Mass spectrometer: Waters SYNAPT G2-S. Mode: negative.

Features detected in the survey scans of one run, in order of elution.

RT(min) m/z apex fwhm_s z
3.22 335.117 1.0e3 25 -
3.22 473.096 7.8e2 17 -
3.22 411.088 5.0e2 40 -
3.22 246.038 4.7e2 21 -
3.22 311.017 4.3e2 70 -
3.22 247.095 4.1e2 65 -
3.28 433.106 1.2e3 37 -
3.28 313.162 1.1e3 28 -
3.28 399.142 6.7e2 41 -
3.28 325.035 6.1e2 12 -
3.28 365.084 5.7e2 28 -
3.28 346.127 5.4e2 33 -
3.28 495.142 4.7e2 20 -
3.28 223.060 3.5e2 73 -
3.36 397.147 1.1e3 15 -
3.36 593.214 9.8e2 20 -
3.36 349.198 9.4e2 32 -
3.36 227.090 9.3e2 57 -
3.36 251.089 8.8e2 28 -
3.36 465.133 5.5e2 93 -
3.36 307.115 4.8e2 41 -
3.36 245.081 4.2e2 45 -
3.41 283.115 1.4e3 17 -
3.41 367.044 1.0e3 20 -
3.41 285.133 5.8e2 48 -
3.41 483.142 5.5e2 53 -
3.41 471.084 4.3e2 43 -
3.41 186.929 4.3e2 144 -
3.41 445.104 3.5e2 48 -
3.47 349.089 1.3e3 15 -
3.47 128.035 1.3e3 20 -
3.47 371.090 9.4e2 32 -
3.47 233.081 8.1e2 37 -
3.47 493.124 4.5e2 40 -
3.47 318.134 4.1e2 24 -
3.47 277.106 4.0e2 50 -
3.55 385.182 1.2e3 24 -
3.55 191.070 1.1e3 85 -
3.55 247.026 6.0e2 24 -
3.55 269.137 5.8e2 73 -
